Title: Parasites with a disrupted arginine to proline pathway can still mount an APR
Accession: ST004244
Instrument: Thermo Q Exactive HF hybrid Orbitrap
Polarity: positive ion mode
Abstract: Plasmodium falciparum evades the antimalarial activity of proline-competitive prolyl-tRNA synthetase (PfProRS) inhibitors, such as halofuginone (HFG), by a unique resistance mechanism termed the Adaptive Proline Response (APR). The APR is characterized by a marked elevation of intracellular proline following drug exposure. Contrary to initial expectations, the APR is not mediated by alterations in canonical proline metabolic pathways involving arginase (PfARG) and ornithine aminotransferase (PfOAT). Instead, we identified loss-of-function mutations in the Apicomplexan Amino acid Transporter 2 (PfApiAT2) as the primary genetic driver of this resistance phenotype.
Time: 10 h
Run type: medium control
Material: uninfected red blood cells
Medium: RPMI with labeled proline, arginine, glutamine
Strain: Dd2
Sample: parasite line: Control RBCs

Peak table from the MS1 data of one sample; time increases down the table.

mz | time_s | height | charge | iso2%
141.000 | 352 | 5.3e5 | - | -
74.096 | 352 | 1.1e6 | - | -
102.128 | 352 | 1.1e6 | - | -
126.055 | 352 | 4.0e5 | - | -
100.076 | 353 | 3.0e6 | - | -
388.253 | 353 | 6.8e5 | 1 | -
187.225 | 354 | 3.5e6 | - | -
615.179 | 354 | 1.1e6 | - | -
304.284 | 354 | 6.6e5 | - | -
244.263 | 354 | 2.0e6 | - | -
74.096 | 354 | 1.1e6 | - | -
330.300 | 354 | 8.1e5 | - | -
165.113 | 354 | 6.7e5 | - | -
376.357 | 354 | 5.0e5 | - | -
228.268 | 354 | 4.0e5 | - | -
102.128 | 355 | 1.2e6 | - | -
340.393 | 355 | 4.8e5 | 1 | -
317.324 | 355 | 1.5e6 | - | -
286.274 | 355 | 6.1e5 | - | -
244.079 | 356 | 1.3e6 | - | -
74.096 | 356 | 1.2e6 | - | -
158.027 | 356 | 1.4e6 | - | -
118.065 | 356 | 5.3e5 | - | -
130.159 | 357 | 1.7e6 | - | -
195.088 | 357 | 9.0e5 | - | -
242.284 | 357 | 6.6e5 | 1 | -
101.071 | 357 | 4.8e5 | 1 | -
124.087 | 357 | 3.6e6 | - | -
258.279 | 357 | 9.3e5 | 1 | -
118.065 | 357 | 6.0e5 | - | -
141.000 | 357 | 5.3e5 | - | -
100.076 | 357 | 2.8e6 | - | -
102.128 | 358 | 1.1e6 | - | -
312.362 | 358 | 1.3e6 | 1 | -
202.217 | 358 | 8.9e5 | 1 | -
272.294 | 358 | 6.5e5 | 1 | -
330.336 | 358 | 5.9e5 | 1 | -
118.065 | 358 | 5.6e5 | - | -
124.087 | 359 | 3.7e6 | - | -
244.263 | 359 | 1.7e6 | - | -
279.093 | 359 | 1.1e6 | - | -
165.113 | 359 | 6.3e5 | - | -
318.279 | 359 | 3.3e6 | 1 | 3
195.088 | 359 | 9.8e5 | - | -
349.329 | 359 | 8.2e5 | 1 | -
130.159 | 359 | 3.8e6 | - | -
244.263 | 359 | 1.6e6 | - | -
74.096 | 359 | 1.1e6 | - | -
348.325 | 360 | 3.5e6 | - | -
100.076 | 360 | 3.2e6 | - | -
158.027 | 360 | 1.5e6 | - | -
144.982 | 360 | 1.4e6 | - | -
118.065 | 360 | 6.0e5 | - | -
197.173 | 360 | 4.3e5 | - | -
608.392 | 360 | 6.8e5 | 1 | -
245.186 | 360 | 4.0e5 | - | -
74.096 | 361 | 1.1e6 | - | -
370.367 | 361 | 3.8e5 | 1 | -
124.087 | 362 | 3.5e6 | - | -
244.263 | 362 | 1.9e6 | - | -
284.331 | 362 | 1.3e6 | 1 | -
102.128 | 362 | 1.1e6 | - | -
334.273 | 362 | 4.5e5 | - | -
158.027 | 362 | 1.5e6 | - | -
197.173 | 362 | 4.1e5 | - | -
100.076 | 362 | 2.9e6 | - | -
172.133 | 362 | 7.2e5 | - | -
165.113 | 362 | 6.3e5 | - | -
141.000 | 362 | 6.1e5 | - | -
230.248 | 362 | 1.5e6 | 1 | -
368.352 | 362 | 7.4e5 | 1 | -
118.065 | 363 | 6.1e5 | - | -
103.955 | 363 | 4.2e5 | - | -
231.170 | 363 | 8.6e5 | - | -
103.955 | 364 | 4.0e5 | - | -
580.300 | 364 | 5.3e5 | 1 | -
320.258 | 364 | 5.2e5 | 1 | -
186.225 | 364 | 5.0e5 | - | -
217.154 | 365 | 1.2e6 | 1 | -
342.336 | 365 | 9.6e5 | 1 | -
165.113 | 365 | 5.2e5 | - | -
554.287 | 365 | 2.4e6 | 1 | -
118.065 | 366 | 5.8e5 | - | -
556.303 | 366 | 2.4e6 | 1 | -
321.297 | 366 | 9.9e5 | 1 | -
187.144 | 366 | 4.9e5 | - | -
100.076 | 366 | 3.1e6 | - | -
552.270 | 366 | 1.3e6 | 1 | 5
172.133 | 366 | 7.9e5 | - | -
141.000 | 367 | 5.5e5 | - | -
195.088 | 367 | 9.0e5 | - | -
187.144 | 367 | 3.9e5 | - | -
246.095 | 368 | 1.4e6 | 1 | -
432.280 | 368 | 4.7e5 | - | -
508.303 | 368 | 3.2e6 | 1 | 5
528.272 | 368 | 4.3e5 | 1 | 19
158.027 | 368 | 1.5e6 | - | -
141.000 | 368 | 5.8e5 | - | -
100.076 | 369 | 2.9e6 | - | -
196.170 | 369 | 3.1e6 | - | -
124.087 | 369 | 3.2e6 | - | -
187.225 | 369 | 3.1e6 | - | -
306.242 | 369 | 5.9e5 | 1 | -
506.287 | 370 | 8.9e5 | 1 | -
118.065 | 370 | 5.6e5 | - | -
100.076 | 371 | 2.8e6 | - | -
228.268 | 371 | 6.2e5 | 1 | -
165.113 | 371 | 5.7e5 | - | -
482.287 | 371 | 5.7e5 | 1 | -
203.139 | 371 | 3.2e6 | - | -
124.087 | 371 | 3.1e6 | - | -
195.088 | 371 | 9.2e5 | - | -
365.105 | 372 | 5.0e5 | 1 | -
197.173 | 372 | 4.1e5 | - | -
194.116 | 372 | 4.0e5 | - | -
100.076 | 372 | 2.8e6 | - | -
165.113 | 373 | 5.8e5 | - | -
124.087 | 373 | 3.1e6 | - | -
172.133 | 373 | 6.0e5 | - | -
223.108 | 373 | 4.4e5 | - | -
362.305 | 373 | 4.1e5 | - | -
74.096 | 374 | 1.2e6 | - | -
100.076 | 374 | 2.7e6 | - | -
292.227 | 374 | 4.4e5 | - | -
101.071 | 374 | 5.8e5 | - | -
216.085 | 375 | 9.7e5 | - | -
118.065 | 375 | 5.7e5 | - | -
236.114 | 376 | 8.5e5 | - | -
369.383 | 376 | 5.5e5 | 1 | -
165.113 | 376 | 5.5e5 | - | -
197.173 | 377 | 4.0e5 | - | -
263.073 | 377 | 4.6e5 | 1 | -
100.076 | 378 | 3.0e6 | - | -
624.350 | 378 | 6.2e5 | 1 | -
152.071 | 378 | 6.1e5 | - | -
158.027 | 378 | 1.4e6 | - | -
141.000 | 378 | 5.0e5 | - | -
130.159 | 379 | 3.2e6 | - | -
126.022 | 379 | 9.6e5 | 1 | 5
165.113 | 379 | 6.2e5 | - | -
101.071 | 379 | 5.4e5 | - | -
124.087 | 379 | 2.9e6 | - | -
152.071 | 379 | 8.8e5 | - | -
127.073 | 379 | 7.1e5 | - | -
530.324 | 379 | 7.1e5 | 1 | 5
194.115 | 379 | 6.0e5 | - | -
118.065 | 380 | 6.1e5 | - | -
130.159 | 381 | 2.3e6 | - | -
187.225 | 381 | 2.0e6 | - | -
235.180 | 381 | 1.8e6 | 1 | -
152.071 | 381 | 1.0e6 | - | -
101.071 | 381 | 5.4e5 | - | -
144.982 | 381 | 2.0e6 | - | -
502.292 | 381 | 1.5e6 | 1 | 4
195.088 | 382 | 9.5e5 | - | -
197.173 | 382 | 3.9e5 | - | -
158.027 | 383 | 1.3e6 | - | -
118.065 | 383 | 5.0e5 | - | -
101.071 | 383 | 6.1e5 | - | -
480.308 | 383 | 4.7e5 | 1 | 6
278.211 | 383 | 4.3e5 | 1 | -
74.096 | 384 | 1.2e6 | - | -
124.087 | 384 | 2.7e6 | - | -
171.085 | 384 | 1.5e6 | - | -
203.053 | 384 | 8.4e5 | - | -
124.087 | 385 | 2.7e6 | - | -
102.128 | 385 | 1.4e6 | - | -
194.115 | 385 | 5.4e5 | 1 | -
251.175 | 385 | 5.6e5 | 1 | -
100.076 | 386 | 2.9e6 | - | -
165.113 | 386 | 1.2e6 | - | -
118.065 | 386 | 5.1e5 | - | -
100.076 | 387 | 2.7e6 | - | -
203.053 | 387 | 3.7e6 | 1 | 1
118.065 | 387 | 5.1e5 | - | -
143.118 | 388 | 9.5e5 | - | -
141.000 | 388 | 5.0e5 | - | -
158.027 | 388 | 1.5e6 | - | -
118.065 | 388 | 5.3e5 | - | -
197.173 | 388 | 3.9e5 | - | -
143.118 | 389 | 1.1e6 | - | -
100.076 | 389 | 2.9e6 | - | -
101.071 | 389 | 5.9e5 | - | -
194.115 | 389 | 5.4e5 | - | -
293.084 | 389 | 2.2e6 | - | -
141.000 | 389 | 4.8e5 | - | -
187.225 | 390 | 1.8e6 | - | -
141.000 | 390 | 4.9e5 | - | -
165.113 | 391 | 1.4e6 | - | -
195.088 | 391 | 8.0e5 | - | -
124.087 | 391 | 3.0e6 | - | -
102.128 | 392 | 1.4e6 | - | -
124.087 | 392 | 3.4e6 | - | -
143.118 | 392 | 1.3e6 | - | -
385.378 | 392 | 5.9e5 | - | -
100.076 | 393 | 2.7e6 | - | -
146.980 | 393 | 6.3e5 | - | -
118.065 | 393 | 4.5e5 | - | -
101.071 | 393 | 1.0e6 | - | -
195.088 | 394 | 7.3e5 | - | -
